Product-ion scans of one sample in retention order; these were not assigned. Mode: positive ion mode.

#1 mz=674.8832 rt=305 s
[89.0604,73.02], [133.0853,46.86], [155.0737,13.83], [177.1140,42.95], [251.0790,14.81], [261.1342,13.34], [305.1574,12.68], [331.1792,14.64]
[349.1850,21.96], [380.6781,24.40], [463.2491,13.66], [666.3729,100.00], [666.8741,56.43], [667.3822,14.64]

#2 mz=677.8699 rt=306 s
[89.0614,32.01], [133.0874,45.09], [287.1536,9.66], [419.2343,8.77], [437.2352,12.45], [525.2881,9.91], [600.2165,9.66], [666.3768,23.63]
[666.8694,11.56], [674.3577,53.99], [674.8522,34.30], [675.3536,24.90], [675.8575,20.70], [677.8659,100.00]

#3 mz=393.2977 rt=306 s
[179.0846,7.94], [192.9146,6.00], [196.0177,6.48], [201.8279,6.81], [218.9541,5.83], [223.0595,9.40], [240.9609,8.26], [312.1422,7.62]
[315.9612,7.94], [329.0353,6.16], [350.9391,6.00], [356.9595,6.97], [363.0790,5.83], [393.3015,100.00]

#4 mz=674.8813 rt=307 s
[87.0455,14.76], [89.0612,85.90], [133.0875,100.00], [134.0923,24.67], [137.0596,33.91], [177.1120,15.64], [239.1571,27.32], [331.1886,14.98]
[375.1948,24.00], [437.2382,21.14], [481.2631,17.18], [525.2930,16.08], [547.3019,16.75], [666.3744,28.86]

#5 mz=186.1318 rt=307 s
[75.0274,14.26], [83.0838,8.02], [99.0646,10.80], [107.0853,6.90], [127.0963,24.94], [128.9508,7.79], [143.9206,7.35], [145.1034,31.40]
[163.1162,100.00], [164.9828,8.47], [165.1192,10.13], [181.1271,29.83], [181.9532,8.58], [186.1326,10.91]

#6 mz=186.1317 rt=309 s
[77.0056,15.22], [95.0171,13.49], [99.0611,9.21], [107.0591,9.88], [109.0688,13.22], [113.9635,12.55], [127.0954,16.42], [145.1031,16.55]
[146.9655,8.81], [163.1174,100.00], [164.1198,16.42], [167.0735,11.61], [181.1275,32.84], [186.1299,15.36]

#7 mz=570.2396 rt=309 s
[502.1701,15.01], [503.1737,10.67], [504.1832,16.75], [516.1821,34.38], [518.2310,14.64], [533.2068,17.61], [534.1959,98.78], [535.2069,22.58]
[536.1939,13.89], [536.2450,19.10], [551.2022,10.05], [552.2087,100.00], [553.2130,12.16], [554.2510,22.71]

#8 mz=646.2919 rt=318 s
[500.2066,14.97], [501.2152,12.37], [518.2222,18.13], [534.2149,17.98], [536.2405,34.52], [537.2443,11.51], [552.2284,31.23], [553.2449,12.23]
[554.2432,100.00], [555.2459,53.08], [556.2503,12.08], [572.2599,37.70], [573.2664,19.14], [646.2979,25.32]

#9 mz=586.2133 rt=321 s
[199.1266,8.06], [199.1508,8.19], [216.1851,9.91], [281.2325,14.00], [307.1170,8.85], [361.1602,7.79], [504.1940,8.33], [532.1813,20.21]
[533.1774,11.10], [534.1726,8.45], [550.1991,9.64], [568.2055,12.41], [584.2200,11.36], [586.2126,100.00]

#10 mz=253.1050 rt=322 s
[102.9919,9.66], [106.9998,14.10], [123.0432,83.54], [131.0044,14.88], [137.0574,29.49], [166.9920,10.97], [169.0159,10.97], [173.0606,9.66]
[179.0682,49.61], [223.1332,13.05], [234.9343,14.36], [237.1911,9.66], [239.1433,9.92], [253.1049,100.00]

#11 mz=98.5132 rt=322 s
[78.0003,31.67], [87.0046,100.00], [88.0046,10.06], [93.0384,11.83], [96.0106,76.61]

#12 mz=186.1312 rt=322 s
[75.0282,6.74], [81.0704,5.16], [93.0377,7.37], [95.0156,5.47], [127.0929,11.68], [139.1131,5.69], [144.9979,5.37], [145.1054,48.54]
[161.1058,5.05], [163.1158,100.00], [163.9295,7.16], [181.1258,35.47], [181.9531,10.63], [186.1312,12.84]

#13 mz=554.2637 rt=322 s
[87.0450,47.74], [89.0618,79.33], [131.0746,33.46], [133.0870,85.33], [148.0033,62.41], [480.2645,33.82], [500.2165,30.46], [518.2317,50.36]
[519.2300,25.18], [519.2462,26.31], [530.9933,23.31], [536.2363,100.00], [537.2377,27.07], [552.2263,44.72]

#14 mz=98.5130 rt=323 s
[78.0010,15.93], [79.0187,5.00], [86.0058,9.26], [87.0050,100.00], [96.0116,32.40]

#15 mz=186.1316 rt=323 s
[75.0285,5.87], [84.9627,6.30], [105.9349,6.39], [127.0944,12.70], [143.9187,7.08], [145.1069,42.75], [163.0596,5.01], [163.1167,100.00]
[163.9413,11.91], [164.1197,7.43], [164.9843,6.30], [181.1266,31.96], [181.9507,6.30], [186.1316,16.41]

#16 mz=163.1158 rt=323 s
[98.9882,21.06], [100.9912,21.06], [110.0403,69.58], [113.9651,23.39], [118.0857,23.97], [120.0495,23.97], [128.0521,21.64], [137.0561,62.01]
[139.0192,27.49], [139.9803,30.42], [149.0670,100.00], [151.0698,24.56], [156.9810,29.25], [159.0451,26.90]

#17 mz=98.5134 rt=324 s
[77.0030,10.68], [86.0078,8.01], [87.0059,100.00], [90.9490,6.98], [96.0113,83.79], [97.0088,9.03]

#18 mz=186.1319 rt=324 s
[75.0261,21.33], [79.0204,14.89], [107.0519,10.30], [122.9121,9.74], [127.0949,51.12], [143.9185,13.05], [145.1070,13.42], [162.0118,10.85]
[163.1159,100.00], [164.1179,19.12], [164.9840,15.81], [181.1266,52.93], [181.9587,11.58], [186.1284,29.59]

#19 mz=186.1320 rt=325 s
[75.0269,17.76], [93.0385,8.69], [107.0881,7.20], [113.9649,5.98], [116.9699,7.57], [127.0947,25.42], [143.9194,6.45], [143.9686,4.77]
[145.1052,19.91], [163.1160,100.00], [164.1176,9.72], [181.1251,36.08], [181.9548,4.95], [186.1308,26.83]

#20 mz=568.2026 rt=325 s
[89.0611,88.23], [90.0634,18.37], [107.0723,18.14], [133.0874,86.18], [155.0972,16.32], [177.1113,31.05], [221.1394,16.32], [283.1622,16.78]
[371.2327,19.51], [532.1846,24.72], [550.1936,36.50], [551.1907,20.63], [552.2065,31.52], [568.2055,100.00]

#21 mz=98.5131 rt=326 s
[78.0019,18.33], [87.0058,100.00], [88.0045,16.33], [96.0101,56.98], [97.0107,12.67]

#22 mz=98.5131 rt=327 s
[77.0023,13.89], [78.0000,11.18], [87.0060,100.00], [88.0041,10.88], [88.0221,14.50], [95.0137,17.82], [96.0105,41.09]

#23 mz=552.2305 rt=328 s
[86.0982,17.92], [89.0617,24.11], [133.0880,25.42], [417.2323,19.54], [470.9939,17.59], [516.1829,18.24], [518.2070,22.16], [526.0034,17.92]
[526.9915,41.36], [530.9822,20.85], [534.2526,19.54], [536.2302,43.97], [537.2278,36.47], [552.2338,100.00]

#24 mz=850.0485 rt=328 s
[132.9978,7.70], [278.8992,7.39], [299.0691,8.99], [299.9334,7.39], [324.9264,8.67], [358.8142,8.35], [558.2454,8.18], [630.5227,7.22]
[641.2618,7.06], [675.9777,21.98], [723.6641,8.99], [808.0012,100.00], [809.0005,14.44], [850.0544,15.56]

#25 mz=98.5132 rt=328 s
[78.0013,17.38], [87.0051,100.00], [88.0040,6.18], [96.0104,73.44], [97.0100,18.53]

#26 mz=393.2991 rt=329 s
[107.0842,9.55], [149.0242,13.12], [247.1130,11.69], [282.0357,9.07], [286.8998,10.02], [289.1347,9.07], [303.0855,8.83], [305.9576,10.98]
[308.1554,9.07], [335.9923,13.84], [345.1093,9.55], [352.0378,9.31], [391.2062,10.26], [393.3021,100.00]

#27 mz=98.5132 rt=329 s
[78.0010,22.19], [82.9958,5.63], [87.0063,100.00], [88.0044,6.11], [90.0097,13.99], [90.9474,4.34], [96.0131,34.25], [97.0095,11.41]

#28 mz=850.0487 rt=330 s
[211.1104,7.75], [259.8555,8.13], [271.9302,10.02], [291.9437,7.94], [341.8216,8.13], [509.8949,7.75], [604.6575,8.13], [616.5038,11.91]
[640.3181,8.51], [712.7815,10.02], [743.3732,8.32], [755.1186,15.31], [808.0010,100.00], [809.0067,17.20]

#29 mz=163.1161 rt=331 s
[99.0826,43.48], [104.9568,43.48], [107.0610,47.83], [112.0300,43.48], [128.0514,100.00], [131.0503,53.27], [132.9378,57.62], [134.0420,36.96]
[135.0446,39.14], [137.0413,39.14], [140.0613,95.65], [151.0679,55.42], [160.0744,48.90], [163.1156,70.65]

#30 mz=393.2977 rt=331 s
[81.0247,10.14], [89.0670,15.06], [191.0257,10.14], [202.9971,10.41], [207.0341,12.60], [221.9096,10.41], [253.1134,13.98], [272.9629,11.51]
[281.1798,10.14], [292.0001,11.23], [302.1238,10.96], [333.1718,10.96], [345.9453,10.96], [393.2968,100.00]

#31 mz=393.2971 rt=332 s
[145.0166,8.69], [159.0801,9.32], [167.0367,10.60], [207.9755,10.38], [249.9010,9.75], [263.0901,8.69], [296.9808,8.26], [313.2494,9.32]
[341.9633,8.47], [352.1883,10.38], [355.9541,15.47], [360.0110,8.90], [369.0106,10.17], [393.3004,100.00]

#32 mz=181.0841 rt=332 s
[107.9901,24.10], [113.9632,78.17], [123.0791,23.18], [139.9637,28.17], [141.9214,33.64], [141.9594,100.00], [155.9793,36.82], [156.9722,25.00]
[157.9327,26.37], [157.9756,29.10], [158.9357,29.54], [159.9709,62.26], [164.9819,44.56], [181.0852,54.10]

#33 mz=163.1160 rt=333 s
[110.0439,72.41], [116.0331,30.81], [119.0471,37.30], [121.9696,30.27], [128.0505,72.41], [131.0572,30.27], [135.0361,45.95], [137.0591,100.00]
[140.0617,65.97], [145.0566,31.35], [149.0678,49.73], [151.0689,47.02], [160.0712,49.73], [163.1142,96.24]

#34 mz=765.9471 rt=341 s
[126.0220,10.03], [209.1329,11.68], [213.1638,9.33], [227.1458,9.05], [337.2540,46.26], [462.2672,100.00], [463.2691,27.34], [464.2736,13.07]
[480.2776,33.42], [481.2893,8.59], [498.2881,25.17], [499.2909,8.67], [516.2975,12.74], [517.3076,8.47]

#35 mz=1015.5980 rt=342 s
[126.0220,7.86], [227.1806,12.16], [241.1929,6.56], [319.2403,10.61], [337.2531,21.07], [462.2653,100.00], [463.2693,37.45], [464.2701,8.83]
[480.2834,27.71], [498.2970,19.45], [499.2895,17.35], [516.2963,15.72], [517.2999,8.59], [1015.5951,9.97]

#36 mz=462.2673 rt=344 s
[126.0217,15.15], [133.0998,9.97], [159.1201,12.89], [185.1314,9.78], [208.0647,19.19], [209.1319,15.43], [213.1667,9.88], [227.1423,19.01]
[237.1650,8.00], [279.2123,8.56], [295.2387,10.16], [337.2529,71.58], [338.2576,8.56], [462.2704,100.00]

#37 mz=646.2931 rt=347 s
[500.2129,22.99], [501.2484,4.51], [518.2247,22.62], [519.2300,6.69], [536.2317,18.71], [537.2354,15.10], [554.2452,100.00], [555.2497,38.77]
[556.2433,11.05], [557.2448,6.23], [558.2443,5.33], [572.2588,22.62], [573.2620,7.06], [644.0135,10.14]

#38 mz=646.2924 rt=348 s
[500.2110,16.17], [518.2152,5.58], [531.0806,4.43], [536.2288,10.75], [538.2314,6.32], [554.2424,100.00], [555.2519,27.51], [556.2455,7.97]
[572.2692,9.94], [586.4761,4.10], [644.0057,7.47]

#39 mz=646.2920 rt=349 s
[147.0557,6.70], [179.1022,6.70], [181.0711,6.70], [440.0528,6.70], [500.2161,9.13], [501.2215,14.31], [518.2280,13.55], [536.2396,17.05]
[553.2364,7.15], [554.2411,100.00], [555.2500,33.94], [556.2512,11.11], [572.2494,10.05], [644.0075,19.93]

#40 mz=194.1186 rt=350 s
[107.9613,77.54], [109.9598,37.52], [131.0632,17.04], [138.0681,19.01], [140.9215,11.60], [149.0148,17.04], [151.9477,27.91], [153.9487,25.44]
[154.9499,11.85], [157.0120,13.09], [169.9621,65.67], [171.9571,16.78], [177.1134,10.62], [194.1193,100.00]

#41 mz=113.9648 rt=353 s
[82.0184,9.73], [86.9925,7.39], [90.9481,58.15], [91.0014,100.00], [92.0020,60.89], [93.0003,8.95], [93.0255,6.62], [99.0246,7.78]
[100.0078,54.69], [101.0057,25.29], [104.0113,9.92], [107.0231,8.17], [111.0165,8.75], [113.9648,75.49]

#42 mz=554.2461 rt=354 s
[157.1123,23.14], [167.0261,24.54], [184.0702,30.57], [301.9219,23.14], [314.9120,25.00], [318.0417,25.00], [338.3523,25.00], [388.4407,20.84]
[477.1690,23.14], [531.0045,45.36], [532.9899,22.22], [536.2421,34.72], [537.2281,30.57], [554.2381,100.00]

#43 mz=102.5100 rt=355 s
[79.0184,29.05], [88.0240,100.00], [97.0295,47.75]

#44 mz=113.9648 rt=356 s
[81.9974,17.00], [82.9959,31.23], [90.9491,61.67], [91.0022,98.68], [91.9989,19.07], [95.0062,6.92], [96.0441,6.92], [100.0045,19.25]
[100.9418,17.38], [101.0157,7.10], [111.0076,6.35], [113.9648,100.00]

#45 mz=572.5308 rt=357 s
[131.0054,17.52], [146.0980,14.97], [151.9413,13.28], [155.0665,14.40], [373.1026,13.84], [482.5035,14.97], [486.1028,12.71], [491.3219,15.82]
[500.8804,14.69], [526.5020,100.00], [527.0092,21.47], [531.8135,15.54], [544.2420,14.40], [545.9555,12.99]

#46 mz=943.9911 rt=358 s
[124.0908,17.71], [193.0981,15.12], [200.9807,17.71], [269.9360,16.98], [341.9892,16.98], [481.5679,17.71], [561.8800,22.88], [618.7806,14.76]
[745.3849,15.87], [805.1265,16.98], [837.9845,21.03], [931.5685,22.14], [933.7554,19.56], [943.9802,100.00]

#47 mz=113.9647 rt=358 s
[85.0207,15.34], [86.9908,9.59], [89.9644,8.15], [90.9474,35.74], [91.0031,61.13], [91.9994,36.45], [100.0092,28.05], [100.9442,7.43]
[101.0084,28.05], [102.0116,8.87], [106.9479,5.28], [113.9652,100.00]

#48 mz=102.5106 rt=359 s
[79.0189,73.88], [88.0244,100.00], [88.0663,4.14], [91.0007,4.90], [92.0022,4.39], [97.0289,46.24]

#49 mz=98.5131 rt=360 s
[77.9986,18.64], [81.0325,4.82], [82.9971,10.48], [86.9629,4.99], [86.9751,4.49], [87.0049,100.00], [95.0144,11.98], [96.0115,54.74]

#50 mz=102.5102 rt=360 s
[79.0192,38.23], [88.0239,100.00], [91.0028,14.25], [97.0302,41.46]

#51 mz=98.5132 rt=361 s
[77.9977,16.54], [80.9738,8.51], [84.0177,8.03], [86.0059,9.97], [87.0051,92.92], [96.0104,100.00], [97.0094,14.84]

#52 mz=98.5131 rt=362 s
[77.9979,16.06], [79.0170,7.23], [82.9980,15.66], [86.0086,6.63], [87.0049,100.00], [88.0215,7.03], [89.9396,5.82], [90.9523,7.03]
[95.0100,7.63], [96.0097,78.32]

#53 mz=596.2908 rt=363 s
[186.0807,8.33], [264.0262,8.89], [267.1310,9.08], [485.1196,12.22], [540.2361,9.63], [558.2548,18.88], [562.7708,11.66], [576.2775,17.77]
[576.4348,8.33], [578.2537,16.86], [580.2959,8.52], [594.2798,100.00], [594.6006,7.97], [596.2939,52.78]

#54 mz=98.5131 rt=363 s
[78.0011,12.30], [82.9982,5.14], [87.0053,92.04], [89.0025,7.79], [96.0104,100.00], [97.0047,7.17]

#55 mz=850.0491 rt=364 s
[227.9294,8.10], [245.9370,4.45], [350.9662,5.26], [357.1755,5.36], [500.7480,4.15], [524.7717,5.26], [540.9427,4.05], [543.9564,7.39]
[638.2925,4.05], [676.9758,4.15], [731.9256,4.35], [807.9990,100.00], [808.9978,10.63], [850.0578,16.09]

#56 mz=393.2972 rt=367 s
[146.9829,64.15], [187.0268,92.46], [213.1283,69.81], [223.0419,75.51], [238.9272,84.93], [266.1564,75.51], [277.0271,66.04], [277.0965,73.58]
[282.1803,75.51], [303.0771,96.23], [326.0737,100.00], [350.0163,64.15], [355.1786,64.15], [361.0109,69.81]

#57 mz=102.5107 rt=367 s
[79.0192,38.77], [88.0247,100.00], [97.0294,45.80]

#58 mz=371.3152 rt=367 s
[81.0741,18.68], [89.0619,23.35], [101.0615,45.53], [129.0564,100.00], [141.8656,16.74], [147.0647,75.88], [193.0418,19.46], [259.1895,22.96]
[269.1047,19.07], [294.9997,24.12], [309.1723,19.46], [324.0802,16.35], [346.9853,17.13], [369.1406,17.13]

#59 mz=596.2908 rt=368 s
[230.1540,9.69], [251.1863,9.45], [252.8940,10.17], [389.8646,9.45], [467.2827,9.45], [503.0892,9.69], [509.0921,9.69], [537.2341,10.88]
[553.9889,10.40], [558.1243,11.11], [575.2630,14.42], [576.2515,10.40], [578.2856,16.55], [596.2881,100.00]

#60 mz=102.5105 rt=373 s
[79.0189,66.31], [88.0244,100.00], [97.0299,54.25]

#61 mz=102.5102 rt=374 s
[79.0189,100.00], [88.0243,89.60], [89.0209,4.21], [91.0289,5.61], [97.0295,33.94], [101.0031,7.01]

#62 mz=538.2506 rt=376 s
[148.0021,2.91], [242.0107,2.26], [248.0285,3.81], [448.1880,4.60], [502.2298,36.38], [503.2360,12.18], [504.2292,4.12], [505.2356,4.68]
[507.4920,2.86], [520.2366,35.35], [521.2436,11.45], [522.2632,2.65], [536.2356,10.36], [538.2516,100.00]

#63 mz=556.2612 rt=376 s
[184.0755,14.44], [464.2823,27.34], [502.1798,24.95], [502.2210,22.53], [503.1670,13.13], [518.2043,100.00], [519.2033,37.21], [530.9922,15.10]
[536.2111,90.14], [537.2086,34.35], [538.2081,26.27], [538.2476,12.70], [554.2234,53.17], [556.2657,22.31]

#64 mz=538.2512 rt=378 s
[206.0485,12.66], [211.0684,12.66], [245.9413,12.66], [334.1606,12.40], [441.0076,12.15], [456.3812,16.80], [478.7284,16.02], [498.5416,13.44]
[502.2332,75.98], [504.2324,12.92], [507.4958,19.12], [520.2429,20.67], [521.2399,19.90], [538.2524,100.00]

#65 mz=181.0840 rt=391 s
[97.9692,69.58], [113.9645,66.02], [115.9813,22.40], [123.0429,41.21], [139.9255,81.59], [141.9602,55.62], [149.0677,24.00], [155.0316,18.80]
[159.9691,100.00], [160.9774,20.00], [162.9844,18.40], [172.0937,20.00], [177.9798,23.21], [181.0835,83.98]

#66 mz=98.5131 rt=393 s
[77.9997,11.53], [85.0099,12.19], [87.0052,100.00], [88.0251,9.53], [96.0105,29.49], [97.0080,8.65]

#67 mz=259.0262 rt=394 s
[80.0635,16.87], [107.0830,17.29], [131.0003,57.62], [144.9463,15.64], [149.0130,84.38], [159.1413,20.17], [166.9785,20.58], [183.0972,18.52]
[202.9986,23.46], [213.9840,16.87], [218.1050,16.46], [223.0520,100.00], [228.9796,15.22], [245.0086,18.93]

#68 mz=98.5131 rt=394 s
[77.9705,11.65], [78.0003,33.57], [78.0574,7.19], [78.9991,11.30], [86.0076,11.30], [87.0046,82.86], [88.9501,13.01], [90.9516,8.91]
[95.9883,11.65], [96.0113,100.00], [97.0094,19.86]

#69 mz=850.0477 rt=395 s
[228.9095,6.15], [233.0079,6.68], [264.0798,6.54], [312.8311,5.89], [319.9335,8.90], [359.9628,5.63], [580.3010,6.15], [598.2429,5.36]
[675.9871,15.83], [677.0012,6.02], [702.4068,5.36], [808.0009,100.00], [809.0020,10.99], [850.0475,7.72]

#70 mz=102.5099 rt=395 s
[79.0198,42.70], [88.0239,100.00], [97.0292,55.42]

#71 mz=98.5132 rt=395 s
[77.9994,13.46], [80.9277,4.33], [81.9616,4.95], [86.0065,14.86], [87.0046,100.00], [94.0076,5.73], [96.0097,61.62]

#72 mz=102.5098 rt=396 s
[79.0194,22.07], [88.0242,100.00], [97.0295,62.70]

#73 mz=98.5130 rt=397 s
[74.9776,4.41], [77.9995,10.49], [87.0050,100.00], [89.9397,4.25], [96.0101,86.62], [97.0117,4.86]

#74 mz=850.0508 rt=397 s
[140.9951,10.32], [154.9959,9.31], [221.0407,9.52], [221.0715,10.73], [221.9774,9.52], [249.9989,8.70], [257.0345,8.50], [319.9385,16.39]
[431.9456,16.80], [503.0122,10.32], [675.8879,10.12], [675.9735,29.15], [807.9971,100.00], [809.0084,41.89]

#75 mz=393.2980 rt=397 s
[113.1340,17.08], [131.0089,20.73], [146.9824,15.04], [149.0237,30.49], [157.0144,27.25], [174.9899,15.44], [202.8702,15.86], [227.0359,15.04]
[243.1243,21.14], [299.9375,17.08], [301.2243,16.66], [359.9967,15.44], [373.1435,20.32], [393.3024,100.00]

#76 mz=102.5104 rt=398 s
[79.0192,32.47], [88.0242,100.00], [97.0290,45.19]

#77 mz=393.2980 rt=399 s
[81.0710,12.93], [128.9616,10.39], [175.0224,10.39], [184.9917,26.98], [191.9188,14.89], [205.0242,14.89], [252.0487,12.36], [264.0912,10.96]
[275.0354,13.21], [344.9488,14.89], [348.9532,10.68], [350.0855,11.24], [360.0161,11.24], [393.2978,100.00]

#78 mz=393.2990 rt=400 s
[107.0908,11.00], [131.0016,16.27], [144.0757,9.57], [178.0126,9.09], [236.9850,11.24], [239.0460,9.57], [278.0983,16.50], [282.9795,10.77]
[311.9617,13.39], [331.2116,11.00], [339.9184,10.53], [352.0828,11.48], [354.1344,9.09], [393.2975,100.00]

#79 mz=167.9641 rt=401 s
[84.0807,7.81], [84.9609,100.00], [100.9944,11.72], [109.0640,15.23], [125.9857,26.56], [131.0010,19.92], [144.0022,8.01], [145.0531,7.81]
[147.0289,8.40], [149.0116,25.59], [151.1447,8.20], [157.0797,9.38], [157.9509,10.35], [162.0117,11.33]

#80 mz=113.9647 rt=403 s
[81.9975,25.32], [90.9495,39.33], [91.0020,100.00], [92.0015,42.26], [96.0096,9.63], [97.9690,10.25], [98.0275,6.27], [100.0075,36.82]
[101.0049,14.01], [103.8772,5.23], [104.1133,7.53], [104.1360,4.18], [110.0143,11.09], [113.9650,85.35]

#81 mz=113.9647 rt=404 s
[77.0393,8.26], [81.9966,23.02], [83.0018,7.91], [90.9521,10.37], [91.0022,100.00], [92.0026,36.21], [100.0072,24.07], [100.9449,11.07]
[101.0047,24.61], [103.9529,4.22], [104.0092,5.45], [108.9585,15.47], [113.9649,74.51]

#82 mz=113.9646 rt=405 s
[82.9945,10.85], [90.9497,25.05], [91.0030,33.50], [92.0002,44.58], [96.0010,8.44], [97.9676,7.95], [99.0276,14.94], [100.0073,17.35]
[101.0051,23.38], [103.0125,10.60], [108.9567,5.06], [111.0140,11.33], [113.9638,100.00]

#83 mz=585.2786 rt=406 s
[166.0701,9.80], [175.0298,7.60], [178.1660,8.40], [236.0580,9.00], [265.0772,11.00], [301.1103,9.40], [342.0640,8.60], [469.2993,19.20]
[482.0586,7.80], [493.5284,9.20], [520.6087,10.20], [540.3292,7.60], [549.2536,9.60], [585.2770,100.00]

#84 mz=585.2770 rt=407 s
[86.0963,19.09], [126.0570,20.10], [175.0435,25.63], [177.1117,19.59], [238.9082,22.11], [259.0352,20.61], [260.8502,21.61], [298.9699,19.59]
[433.2730,35.67], [440.7216,20.10], [445.4668,20.61], [467.8947,27.12], [567.2772,37.70], [585.2792,100.00]

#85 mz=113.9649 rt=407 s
[79.0190,8.93], [81.9957,16.89], [83.0611,8.15], [86.0113,7.38], [86.9916,10.49], [90.9505,20.39], [91.0015,41.94], [92.0000,23.50]
[100.0108,10.68], [101.0037,8.93], [102.0106,19.80], [104.0161,14.76], [108.9617,10.10], [113.9646,100.00]

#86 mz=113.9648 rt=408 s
[79.0185,5.20], [82.0072,5.20], [82.9958,13.73], [90.9488,13.87], [91.0018,89.16], [92.0000,26.44], [100.0056,25.29], [100.0301,4.77]
[100.9440,14.73], [101.0052,6.21], [102.0107,7.66], [104.0104,6.65], [108.9593,9.39], [113.9650,100.00]

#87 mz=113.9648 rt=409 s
[81.9966,23.43], [82.0213,16.37], [85.0677,9.32], [90.9484,47.85], [91.0026,37.04], [92.0006,44.58], [92.0888,8.31], [98.9603,8.56]
[100.0092,14.36], [100.9445,8.31], [101.0125,12.09], [102.0134,11.08], [103.0094,13.60], [113.9637,100.00]

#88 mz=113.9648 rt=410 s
[76.0122,9.03], [90.9475,18.29], [91.0026,100.00], [92.0001,45.14], [98.9777,8.55], [99.0069,9.74], [99.0251,8.07], [100.0082,41.58]
[100.9425,7.13], [101.0063,25.88], [103.0187,15.67], [104.0078,8.55], [109.0105,12.59], [113.9643,93.12]

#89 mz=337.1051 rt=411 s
[126.1364,11.30], [137.0112,11.85], [193.0724,10.74], [228.9691,16.53], [239.0609,10.74], [263.0026,15.98], [270.0018,10.19], [274.9460,10.74]
[277.8131,11.30], [306.9822,12.12], [313.0329,11.85], [320.9575,11.85], [335.2233,11.30], [337.1078,100.00]

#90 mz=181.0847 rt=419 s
[97.9705,52.44], [113.9642,49.51], [113.9877,28.44], [121.0133,18.14], [123.0436,29.42], [139.9248,34.30], [140.9545,21.57], [141.9608,36.28]
[147.0840,23.54], [159.9695,100.00], [169.0962,20.59], [172.0890,20.09], [177.9585,24.02], [177.9794,20.59]

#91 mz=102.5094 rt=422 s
[79.0190,65.19], [88.0244,100.00], [97.0298,35.38]

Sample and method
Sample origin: Mus musculus
Instrument: maXis 4G
Preparation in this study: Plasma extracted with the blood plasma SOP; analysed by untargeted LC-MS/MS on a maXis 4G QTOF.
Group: germ-free mouse
Title: Nobel twin study blood plasma
